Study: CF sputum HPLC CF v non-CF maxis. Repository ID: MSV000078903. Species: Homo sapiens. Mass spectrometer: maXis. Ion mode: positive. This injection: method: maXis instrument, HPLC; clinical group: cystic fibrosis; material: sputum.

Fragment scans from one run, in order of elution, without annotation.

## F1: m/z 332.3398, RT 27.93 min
240.269 [100] 91.055 [30] 241.272 [13] 92.056 [7] 181.096 [5]
242.277 [5] 112.073 [4] 239.963 [4] 96.090 [4] 130.048 [4]

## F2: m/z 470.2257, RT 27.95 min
335.179 [100] 184.074 [46] 336.181 [39] 337.179 [24] 215.974 [20]
198.950 [16] 267.120 [13] 197.968 [11] 199.054 [11] 217.970 [8]

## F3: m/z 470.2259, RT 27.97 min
335.180 [100] 184.075 [50] 336.180 [37] 337.179 [31] 198.051 [14]
198.948 [14] 217.975 [12] 338.176 [12] 208.946 [11] 215.973 [11]

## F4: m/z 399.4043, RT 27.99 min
310.311 [100] 311.316 [20] 267.123 [12] 163.109 [11] 298.312 [7]
297.297 [7] 219.176 [7] 309.276 [7] 296.295 [6] 129.068 [5]

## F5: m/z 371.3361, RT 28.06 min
268.263 [100] 269.268 [25] 109.101 [11] 270.278 [8] 127.014 [6]
95.085 [5] 148.128 [5] 269.188 [5] 149.139 [5] 269.325 [5]

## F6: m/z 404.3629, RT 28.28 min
270.279 [100] 271.284 [32] 402.391 [16] 102.091 [8] 283.260 [6]
401.272 [6] 199.086 [5] 120.046 [5] 211.886 [5] 299.858 [5]

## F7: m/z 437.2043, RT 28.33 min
297.242 [100] 139.111 [39] 266.251 [39] 109.100 [37] 267.247 [36]
123.116 [23] 149.095 [22] 197.122 [22] 203.047 [22] 205.194 [22]

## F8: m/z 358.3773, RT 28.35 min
106.086 [100] 340.356 [97] 341.363 [91] 314.339 [57] 134.083 [40]
225.121 [37] 296.340 [37] 102.089 [36] 293.165 [36] 243.015 [34]

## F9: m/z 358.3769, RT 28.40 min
340.354 [100] 106.087 [50] 102.092 [43] 341.370 [36] 217.890 [28]
185.096 [24] 315.340 [23] 107.091 [21] 356.348 [21] 296.337 [16]

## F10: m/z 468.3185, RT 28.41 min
184.074 [100] 104.108 [17] 285.242 [15] 409.178 [10] 124.997 [8]
437.383 [5] 306.150 [5] 407.802 [5] 105.113 [4] 226.095 [4]

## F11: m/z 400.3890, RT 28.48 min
129.091 [100] 298.310 [79] 311.320 [18] 316.330 [18] 130.093 [16]
299.314 [14] 97.104 [13] 310.307 [11] 340.358 [11] 86.101 [9]

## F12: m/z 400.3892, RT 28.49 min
129.091 [100] 298.310 [76] 130.094 [20] 299.311 [12] 158.060 [11]
267.130 [9] 296.288 [9] 340.355 [8] 123.117 [7] 341.364 [7]

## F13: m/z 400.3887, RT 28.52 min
129.091 [100] 298.311 [74] 299.314 [13] 130.095 [11] 149.058 [9]
310.314 [9] 268.126 [7] 296.294 [6] 264.262 [6] 107.049 [6]

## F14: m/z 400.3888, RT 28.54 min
129.091 [100] 298.308 [88] 299.313 [53] 158.062 [18] 130.095 [12]
150.061 [12] 119.068 [12] 267.130 [10] 310.310 [9] 105.107 [9]

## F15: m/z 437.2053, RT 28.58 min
179.074 [100] 183.086 [96] 134.067 [92] 284.948 [92] 297.127 [92]
229.142 [88] 260.167 [88] 150.126 [84] 158.968 [84] 188.075 [84]

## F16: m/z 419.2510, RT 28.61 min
119.088 [100] 188.119 [64] 135.082 [59] 121.102 [56] 166.011 [54]
177.057 [54] 298.314 [51] 331.267 [51] 417.273 [51] 135.854 [49]

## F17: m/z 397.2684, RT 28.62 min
267.122 [100] 149.060 [79] 163.111 [76] 219.173 [52] 107.050 [51]
323.186 [28] 268.125 [18] 161.080 [18] 205.125 [13] 129.093 [12]

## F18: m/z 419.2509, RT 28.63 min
119.085 [100] 253.012 [31] 136.932 [28] 177.084 [28] 416.313 [27]
124.999 [26] 248.874 [26] 327.050 [26] 236.129 [25] 268.113 [25]

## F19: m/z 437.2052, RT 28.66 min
303.119 [100] 259.101 [64] 120.085 [62] 184.083 [62] 171.030 [59]
201.080 [59] 228.090 [59] 137.081 [56] 187.917 [56] 298.067 [56]

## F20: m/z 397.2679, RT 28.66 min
267.123 [100] 163.111 [52] 107.050 [49] 149.060 [44] 219.175 [43]
268.129 [24] 323.186 [20] 161.082 [16] 119.072 [12] 121.062 [11]

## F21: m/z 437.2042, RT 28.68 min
304.126 [100] 303.121 [82] 380.167 [74] 91.052 [71] 304.045 [68]
119.089 [62] 199.151 [59] 259.091 [59] 223.897 [56] 342.141 [56]

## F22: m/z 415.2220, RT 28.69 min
119.086 [100] 107.084 [23] 267.122 [22] 135.080 [22] 323.184 [21]
149.059 [14] 136.087 [12] 163.116 [11] 120.088 [10] 270.275 [10]

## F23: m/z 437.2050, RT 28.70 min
303.121 [100] 304.125 [55] 184.073 [42] 167.091 [40] 109.098 [37]
117.095 [37] 125.006 [37] 185.085 [35] 260.103 [35] 176.046 [34]

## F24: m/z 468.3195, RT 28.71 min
184.074 [100] 104.107 [41] 409.175 [16] 125.000 [13] 185.075 [8]
191.092 [7] 285.240 [7] 299.313 [7] 123.113 [6] 105.111 [5]

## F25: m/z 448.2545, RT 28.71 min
405.200 [100] 120.964 [45] 285.242 [45] 387.186 [25] 195.003 [17]
286.243 [10] 406.206 [9] 82.072 [8] 107.085 [8] 210.018 [7]

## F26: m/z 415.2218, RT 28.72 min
119.086 [100] 135.082 [19] 120.087 [13] 267.125 [13] 149.061 [12]
219.176 [10] 268.128 [8] 91.057 [8] 163.111 [5] 121.093 [5]

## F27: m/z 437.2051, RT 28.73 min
303.121 [100] 130.091 [34] 171.004 [34] 403.346 [33] 99.047 [31]
170.064 [31] 324.323 [29] 169.086 [27] 254.894 [27] 300.261 [27]

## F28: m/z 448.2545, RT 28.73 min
405.202 [100] 285.241 [84] 195.002 [27] 387.190 [25] 406.201 [17]
325.233 [15] 120.965 [14] 286.246 [11] 326.248 [9] 322.350 [8]

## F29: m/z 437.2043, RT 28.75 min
303.121 [100] 259.091 [55] 247.083 [40] 182.082 [35] 76.913 [34]
139.048 [34] 126.093 [32] 184.072 [32] 210.950 [32] 335.273 [32]

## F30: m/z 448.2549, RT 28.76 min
405.200 [100] 285.242 [81] 120.966 [41] 406.200 [31] 195.003 [29]
325.234 [18] 387.193 [18] 286.248 [14] 162.994 [11] 113.062 [10]
